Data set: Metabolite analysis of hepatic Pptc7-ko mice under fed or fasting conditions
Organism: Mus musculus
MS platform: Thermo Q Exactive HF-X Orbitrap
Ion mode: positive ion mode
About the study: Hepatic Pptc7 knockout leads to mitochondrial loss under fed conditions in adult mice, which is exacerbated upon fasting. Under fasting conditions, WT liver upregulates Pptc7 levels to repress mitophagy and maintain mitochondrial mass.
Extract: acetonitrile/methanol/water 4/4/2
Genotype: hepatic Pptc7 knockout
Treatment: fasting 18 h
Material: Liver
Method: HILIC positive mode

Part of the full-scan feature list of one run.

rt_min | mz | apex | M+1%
4.69 | 104.1074 | 1.4e6 | -
4.70 | 216.1958 | 3.8e5 | -
4.71 | 300.2895 | 5.6e5 | 23
4.71 | 126.8955 | 4.2e5 | -
4.75 | 282.2790 | 4.0e5 | -
4.75 | 124.8975 | 4.0e5 | -
4.75 | 270.3154 | 3.2e5 | 24
4.76 | 123.0555 | 2.2e6 | -
4.83 | 166.0975 | 4.6e5 | -
4.83 | 238.1800 | 2.4e5 | -
4.86 | 339.1711 | 7.0e5 | -
4.86 | 798.5071 | 7.0e5 | -
4.86 | 175.1264 | 5.9e5 | -
4.91 | 242.2841 | 2.6e5 | -
4.92 | 172.2059 | 4.5e5 | -
4.98 | 189.1597 | 3.6e5 | -
5.05 | 379.0214 | 3.9e5 | -
5.05 | 196.0638 | 3.4e5 | -
5.06 | 258.2791 | 1.9e6 | 17
5.06 | 98.0717 | 5.5e5 | -
5.06 | 95.0609 | 3.1e5 | -
5.06 | 162.0583 | 2.5e5 | -
5.07 | 211.9963 | 2.6e6 | -
5.07 | 401.0034 | 5.2e5 | -
5.12 | 190.0145 | 7.1e5 | -
5.17 | 298.1145 | 7.1e5 | -
5.17 | 126.0221 | 3.5e5 | -
5.17 | 166.0723 | 3.5e5 | -
5.17 | 320.0964 | 3.1e5 | -
5.19 | 270.2426 | 4.2e5 | -
5.19 | 305.2255 | 2.8e5 | -
5.23 | 296.9739 | 6.5e5 | -
5.23 | 253.0228 | 4.0e5 | -
5.23 | 168.0325 | 3.3e5 | -
5.23 | 312.9477 | 2.5e5 | -
5.24 | 528.4525 | 1.1e6 | 38
5.24 | 227.9702 | 8.5e5 | -
5.24 | 892.6941 | 8.0e5 | 69
5.24 | 318.1928 | 5.6e5 | -
5.24 | 289.2566 | 5.4e5 | -
5.24 | 775.5365 | 4.2e5 | -
5.24 | 947.5765 | 2.4e5 | 52
5.30 | 317.1892 | 3.2e6 | -
5.36 | 71.0610 | 7.3e5 | -
5.36 | 186.2216 | 5.2e5 | -
5.36 | 152.0567 | 2.7e5 | -
5.41 | 210.1336 | 2.5e6 | -
5.41 | 364.2844 | 6.8e5 | 25
5.44 | 142.1227 | 4.4e5 | -
5.48 | 502.4366 | 2.6e6 | 33
5.65 | 799.5107 | 3.6e5 | -
5.65 | 488.4211 | 3.4e5 | -
5.65 | 864.6631 | 2.9e5 | 54
5.68 | 97.0765 | 8.7e5 | -
5.68 | 102.0918 | 5.0e5 | -
5.70 | 84.0814 | 5.5e5 | -
5.71 | 891.5469 | 3.2e5 | 37
5.74 | 123.9409 | 1.6e6 | -
5.79 | 228.0978 | 1.1e6 | -
5.79 | 250.0797 | 6.3e5 | -
5.79 | 560.2628 | 5.4e5 | -
5.79 | 890.5436 | 4.8e5 | -
5.79 | 113.0542 | 4.0e5 | -
5.83 | 207.1240 | 2.4e5 | -
5.84 | 79.9903 | 1.8e6 | -
5.84 | 141.9128 | 3.2e5 | -
5.89 | 446.3991 | 2.8e5 | -
5.91 | 200.1644 | 3.0e5 | -
5.92 | 289.2484 | 1.5e6 | 17
5.92 | 303.1735 | 2.4e5 | -
5.94 | 148.0604 | 6.5e5 | -
5.98 | 374.3627 | 3.7e5 | 29
5.99 | 498.2883 | 5.4e5 | -
6.05 | 104.1074 | 1.6e6 | -
6.11 | 462.2669 | 7.6e5 | -
6.11 | 360.3471 | 4.9e5 | 21
6.11 | 748.5272 | 4.3e5 | 50
6.11 | 516.2989 | 3.5e5 | -
6.12 | 533.3255 | 8.7e5 | 32
6.12 | 836.6337 | 3.0e5 | 68
6.13 | 98.0718 | 6.1e5 | -
6.19 | 167.1291 | 2.7e5 | -
6.21 | 724.5285 | 4.4e5 | -
6.21 | 347.3348 | 3.6e5 | -
6.25 | 184.0638 | 4.9e5 | -
6.26 | 346.3314 | 1.6e6 | -
6.28 | 194.1539 | 8.4e5 | -
6.31 | 288.2532 | 3.0e6 | -
6.31 | 432.2380 | 8.3e5 | -
6.33 | 171.1491 | 1.4e6 | 10
6.36 | 166.0975 | 4.1e5 | -
6.37 | 155.0539 | 3.5e5 | -
6.38 | 415.2111 | 2.3e6 | -
6.38 | 812.5189 | 1.3e6 | 52
6.38 | 695.4991 | 5.4e5 | 29
6.38 | 432.3835 | 4.5e5 | -
6.38 | 119.0857 | 3.9e5 | -
6.38 | 446.2535 | 3.6e5 | -
6.38 | 777.5145 | 3.4e5 | -
6.40 | 332.3158 | 2.0e6 | 22
6.40 | 81.0453 | 9.7e5 | -
6.40 | 814.5347 | 8.7e5 | 47
6.40 | 810.5016 | 4.0e5 | -
6.42 | 694.4957 | 1.1e6 | -
6.42 | 789.5235 | 7.4e5 | -
6.42 | 607.3910 | 4.1e5 | 46
6.42 | 438.3788 | 3.4e5 | -
6.42 | 570.4575 | 3.1e5 | -
6.42 | 614.4837 | 2.5e5 | -
6.43 | 303.1735 | 4.1e5 | -
6.43 | 526.4313 | 4.0e5 | 33
6.43 | 682.4863 | 2.9e5 | -
6.43 | 390.3576 | 2.6e5 | -
6.45 | 139.9147 | 1.8e6 | -
6.47 | 788.5190 | 1.6e6 | -
6.47 | 666.4632 | 4.6e5 | -
6.48 | 188.1645 | 9.4e5 | -
6.49 | 345.2204 | 5.6e5 | 25
6.50 | 144.0768 | 2.7e5 | -
6.52 | 665.4602 | 2.6e6 | -
6.52 | 680.4801 | 2.3e6 | 47
6.52 | 708.5116 | 1.4e6 | -
6.52 | 138.1026 | 5.9e5 | -
6.52 | 298.2739 | 2.9e5 | -
6.53 | 219.1419 | 6.7e5 | -
6.53 | 247.0937 | 3.2e5 | -
6.53 | 164.0918 | 3.0e5 | -
6.53 | 156.0842 | 2.5e5 | -
6.56 | 803.4802 | 3.4e5 | -
6.57 | 98.0717 | 4.9e5 | -
6.57 | 166.0975 | 3.6e5 | -
6.59 | 808.4857 | 1.1e6 | 43
6.59 | 623.5032 | 1.0e6 | 45
6.59 | 802.4774 | 7.3e5 | -
6.59 | 284.0988 | 6.7e5 | -
6.60 | 762.5049 | 2.7e6 | 50
6.60 | 162.1488 | 8.9e5 | -
6.60 | 750.5225 | 3.8e5 | -
6.60 | 893.4642 | 2.4e5 | 68
6.64 | 100.0510 | 5.2e5 | -
6.66 | 362.3263 | 1.6e6 | 23
6.66 | 709.5150 | 7.0e5 | -
6.66 | 599.5033 | 5.3e5 | 41
6.66 | 126.0663 | 3.6e5 | -
6.66 | 254.1175 | 3.3e5 | -
6.67 | 726.4622 | 7.0e5 | 52
6.67 | 784.4878 | 5.4e5 | 67
6.67 | 460.2690 | 4.9e5 | -
6.67 | 438.1967 | 3.2e5 | -
6.67 | 434.3991 | 3.1e5 | 35
6.72 | 687.4423 | 5.6e5 | -
6.72 | 180.0325 | 3.8e5 | -
6.73 | 258.1085 | 3.5e5 | -
6.73 | 233.9709 | 2.6e5 | -
6.75 | 111.0920 | 1.8e6 | 7
6.76 | 212.0951 | 1.1e6 | -
6.76 | 446.3744 | 6.4e5 | 32
6.77 | 362.8993 | 2.6e5 | -
6.78 | 148.9934 | 2.2e6 | -
6.78 | 120.9664 | 1.1e6 | -
6.78 | 603.5344 | 2.7e5 | -
6.80 | 146.0188 | 2.8e6 | -
6.80 | 107.9672 | 2.6e6 | -
6.80 | 123.9409 | 1.8e6 | -
6.80 | 277.9219 | 4.3e5 | -
6.80 | 106.0461 | 4.0e5 | -
6.80 | 270.3154 | 3.8e5 | -
6.80 | 205.9438 | 3.5e5 | -
6.80 | 189.9698 | 2.6e5 | -
6.81 | 744.5533 | 3.3e6 | 45
6.81 | 332.3309 | 2.9e6 | 23
6.81 | 721.5068 | 2.1e6 | 49
6.81 | 701.4094 | 1.6e6 | 44
6.81 | 714.5067 | 7.9e5 | 45
6.81 | 892.6942 | 6.4e5 | -
6.81 | 330.3364 | 5.8e5 | -
6.82 | 738.5049 | 2.2e6 | 43
6.82 | 575.5037 | 4.8e5 | 46
6.82 | 293.8957 | 4.1e5 | -
6.82 | 760.4888 | 4.0e5 | 54
6.82 | 360.3622 | 3.3e5 | -
6.83 | 327.3004 | 5.2e5 | 19
6.84 | 104.1074 | 2.3e6 | -
6.84 | 192.9444 | 6.0e5 | -
6.84 | 334.2950 | 5.1e5 | -
6.86 | 257.0743 | 2.7e5 | -
6.87 | 281.1859 | 8.6e5 | 15
6.88 | 234.0770 | 4.3e5 | -
6.90 | 265.1545 | 6.6e5 | -
6.90 | 139.1311 | 6.2e5 | -
6.90 | 144.1383 | 3.8e5 | -
6.90 | 238.1437 | 3.2e5 | -
6.90 | 399.3580 | 2.9e5 | -
6.90 | 723.5127 | 2.6e5 | -
6.90 | 384.3105 | 2.6e5 | -
6.90 | 190.0198 | 2.5e5 | -
6.92 | 244.2634 | 2.0e6 | -
6.92 | 313.2847 | 1.7e6 | -
6.92 | 272.2946 | 5.9e5 | -
6.92 | 139.1229 | 3.3e5 | -
6.92 | 187.0535 | 2.9e5 | -
6.92 | 214.2529 | 2.9e5 | -
6.93 | 138.0550 | 1.1e6 | 10
6.93 | 239.1059 | 9.7e5 | -
6.93 | 216.1230 | 4.1e5 | -
6.94 | 160.0369 | 2.6e5 | -
6.94 | 657.5679 | 2.5e5 | -
6.95 | 124.1122 | 6.2e5 | -
6.95 | 238.1049 | 6.2e5 | -
6.95 | 165.1135 | 6.0e5 | -
6.95 | 371.3265 | 5.2e5 | -
6.96 | 104.1074 | 2.6e6 | -
6.96 | 865.5281 | 1.1e6 | 48
6.96 | 913.5288 | 1.1e6 | 52
6.96 | 302.1960 | 1.1e6 | 19
6.96 | 356.2792 | 1.0e6 | 28
6.96 | 889.5278 | 9.7e5 | 45
6.96 | 893.6974 | 4.7e5 | -
6.96 | 473.2646 | 4.5e5 | -
6.96 | 462.3940 | 4.2e5 | -
6.96 | 502.2939 | 3.8e5 | -
6.96 | 245.2667 | 3.4e5 | -
6.96 | 259.2824 | 3.2e5 | -
6.96 | 314.2882 | 3.2e5 | -
6.96 | 953.5167 | 3.2e5 | 94
6.96 | 917.5576 | 2.7e5 | -
6.96 | 950.5047 | 2.5e5 | -
6.97 | 86.0970 | 2.9e6 | -
6.97 | 332.0962 | 1.6e6 | 12
6.97 | 115.1232 | 1.3e6 | 10
6.97 | 343.2951 | 1.1e6 | 19
6.97 | 148.0426 | 9.8e5 | -
6.97 | 559.1506 | 7.5e5 | -
6.97 | 376.0473 | 6.0e5 | -
6.97 | 526.2927 | 6.0e5 | -
6.97 | 113.1076 | 4.2e5 | -
6.97 | 365.2772 | 3.7e5 | -
6.97 | 170.0924 | 3.6e5 | -
6.97 | 272.1854 | 3.3e5 | -
6.97 | 240.2320 | 2.9e5 | -
6.98 | 102.1281 | 2.5e6 | 8
6.98 | 342.2636 | 1.9e6 | 19
6.98 | 286.3103 | 8.0e5 | -
6.98 | 231.1702 | 6.5e5 | 24
6.99 | 346.2374 | 6.2e5 | -
6.99 | 931.5278 | 5.3e5 | 53
6.99 | 74.0607 | 4.0e5 | -
6.99 | 257.3031 | 3.0e5 | -
6.99 | 907.5306 | 2.7e5 | -
6.99 | 94.0456 | 2.7e5 | -
6.99 | 905.5018 | 2.6e5 | -
7.00 | 831.0669 | 3.2e5 | -
7.01 | 909.5456 | 2.7e6 | 49
7.01 | 125.1074 | 1.5e6 | -
7.01 | 196.1808 | 1.2e6 | -
7.01 | 270.0913 | 1.2e6 | -
7.01 | 138.0428 | 5.5e5 | -
7.01 | 391.3313 | 4.9e5 | -
7.01 | 180.1382 | 4.7e5 | -
7.01 | 537.1683 | 4.4e5 | -
7.01 | 482.3240 | 3.3e5 | -
7.01 | 200.9966 | 2.7e5 | -
7.01 | 136.1121 | 2.4e5 | -
7.02 | 856.5812 | 3.1e6 | 66
7.02 | 844.5252 | 3.0e6 | 50
7.02 | 887.5633 | 2.5e6 | 55
7.02 | 854.5666 | 2.3e6 | 54
7.02 | 904.5893 | 2.3e6 | 47
7.02 | 256.2997 | 1.6e6 | -
7.02 | 625.5189 | 1.0e6 | 59
7.02 | 885.5493 | 7.9e5 | 55
7.02 | 563.2650 | 7.9e5 | 40
7.02 | 860.5441 | 7.2e5 | 48
7.02 | 818.5662 | 6.8e5 | 57
7.02 | 848.5535 | 6.8e5 | -
7.02 | 852.5488 | 6.6e5 | 57
7.02 | 790.5737 | 6.5e5 | -
7.02 | 884.5471 | 5.3e5 | -
7.02 | 285.2535 | 4.7e5 | -
7.02 | 870.5424 | 4.2e5 | -
7.02 | 929.5023 | 3.5e5 | -
7.02 | 478.2928 | 2.7e5 | -
7.03 | 872.5569 | 5.1e5 | -
7.03 | 816.5487 | 5.0e5 | 91
7.03 | 806.0584 | 4.2e5 | -
7.03 | 218.9432 | 4.1e5 | -
7.03 | 180.1495 | 2.6e5 | -
7.04 | 490.4003 | 8.2e5 | -
7.04 | 306.2637 | 5.8e5 | -
7.04 | 166.1338 | 2.6e5 | -
7.05 | 240.1017 | 1.6e6 | -
7.05 | 174.1488 | 1.4e6 | -
7.05 | 300.2725 | 8.1e5 | -
7.05 | 140.0682 | 4.4e5 | -
7.05 | 101.1077 | 4.2e5 | -
7.05 | 111.5195 | 3.8e5 | -
7.05 | 862.6287 | 3.6e5 | -
7.05 | 448.3783 | 2.8e5 | -
7.07 | 768.5891 | 1.4e6 | 38
7.07 | 599.5033 | 1.2e6 | 38
7.07 | 768.5524 | 1.1e6 | -
7.07 | 792.5892 | 9.2e5 | 49
7.07 | 824.6160 | 7.5e5 | 78
7.07 | 860.6156 | 6.7e5 | -
7.07 | 848.6135 | 5.2e5 | -
7.07 | 847.5405 | 4.1e5 | -
7.07 | 775.5644 | 4.0e5 | -
7.07 | 791.5776 | 3.6e5 | -
7.08 | 820.5833 | 2.2e6 | 57
7.08 | 794.6042 | 1.7e6 | 52
7.08 | 766.5730 | 9.3e5 | 63
7.08 | 858.5919 | 8.1e5 | -
7.08 | 818.6044 | 8.0e5 | 59
7.09 | 796.5822 | 2.6e6 | 47
7.09 | 184.0732 | 2.3e6 | -
7.09 | 794.5659 | 1.4e6 | 49
7.09 | 805.0516 | 7.4e5 | -
7.09 | 826.5341 | 6.1e5 | -
7.10 | 820.5234 | 2.6e6 | 48
7.10 | 792.5520 | 1.4e6 | 71
7.10 | 802.5364 | 1.3e6 | 48
7.10 | 794.0609 | 7.1e5 | -
7.10 | 772.5481 | 5.2e5 | 68
7.10 | 347.2687 | 3.1e5 | -
7.11 | 614.4847 | 3.1e5 | -
7.11 | 807.0650 | 3.0e5 | -
7.11 | 94.0656 | 2.5e5 | -
7.12 | 603.5325 | 4.4e5 | -
7.13 | 800.6172 | 1.1e6 | 56
7.13 | 824.5539 | 8.8e5 | 53
7.13 | 822.5366 | 8.4e5 | 53
7.13 | 363.3003 | 8.0e5 | -
7.13 | 774.5627 | 7.5e5 | -
7.13 | 798.5982 | 7.3e5 | -
7.13 | 753.4810 | 6.4e5 | -
7.13 | 794.5070 | 6.1e5 | -
7.13 | 783.0640 | 5.0e5 | -
7.13 | 601.5179 | 2.9e5 | -
7.14 | 754.5379 | 2.5e6 | 49
7.14 | 770.5688 | 2.4e6 | 48
7.14 | 88.1126 | 1.2e6 | -
7.14 | 862.5527 | 9.6e5 | -
7.14 | 178.0722 | 6.6e5 | -
7.14 | 763.7091 | 6.1e5 | -
7.14 | 795.0672 | 5.5e5 | -
7.14 | 130.0612 | 2.7e5 | -
7.15 | 116.1072 | 3.1e6 | -
7.15 | 746.5676 | 1.5e6 | 45
7.15 | 769.5580 | 1.0e6 | 58
7.15 | 157.1335 | 8.4e5 | -
7.15 | 746.6040 | 5.8e5 | 52
7.15 | 753.5254 | 2.9e5 | -
7.15 | 217.1547 | 2.6e5 | -
7.16 | 836.5472 | 8.1e5 | 79
7.16 | 106.0460 | 3.0e5 | -
7.16 | 526.4314 | 2.7e5 | -
7.17 | 781.0526 | 2.1e6 | 57
7.17 | 793.0538 | 7.0e5 | -
7.17 | 881.5023 | 6.4e5 | -
7.17 | 575.5032 | 6.4e5 | -
7.17 | 766.5347 | 5.4e5 | -
7.17 | 767.5396 | 4.9e5 | -
7.17 | 863.5575 | 4.2e5 | -
7.17 | 559.1509 | 3.1e5 | -
7.18 | 332.0961 | 1.1e6 | -
7.18 | 131.0816 | 7.7e5 | -
7.18 | 453.1672 | 4.9e5 | -
7.18 | 805.0519 | 4.1e5 | -
7.18 | 102.0666 | 2.9e5 | -
7.18 | 308.0473 | 2.6e5 | -
7.18 | 708.5119 | 2.4e5 | -
7.18 | 356.1563 | 2.4e5 | -
7.19 | 104.1074 | 2.7e6 | -
7.19 | 130.0863 | 1.2e6 | -
7.19 | 706.5364 | 4.2e5 | -
7.19 | 417.0819 | 3.1e5 | -
7.19 | 171.1491 | 2.7e5 | -
7.19 | 165.1135 | 2.5e5 | -
7.20 | 138.1277 | 2.9e6 | -
7.20 | 158.1175 | 2.7e6 | 10
7.20 | 685.4355 | 1.9e6 | -
7.20 | 262.1912 | 7.3e5 | -
7.20 | 360.2012 | 4.8e5 | -
7.20 | 128.1435 | 4.3e5 | -
7.20 | 262.1647 | 4.3e5 | -
7.20 | 166.1338 | 4.2e5 | -
7.20 | 97.0765 | 4.0e5 | -
7.20 | 437.1934 | 3.9e5 | 30
7.20 | 376.0473 | 3.0e5 | -
7.20 | 726.4628 | 2.9e5 | -
7.20 | 274.1834 | 2.8e5 | -
7.21 | 143.1179 | 1.3e6 | 9
7.21 | 472.3421 | 8.4e5 | 30
7.21 | 913.5293 | 8.2e5 | -
7.21 | 764.5388 | 7.3e5 | 46
7.21 | 230.1862 | 6.6e5 | -
7.21 | 162.1488 | 5.8e5 | -
7.21 | 950.5055 | 4.5e5 | -
7.21 | 890.5310 | 4.0e5 | -
7.21 | 526.2924 | 3.6e5 | -
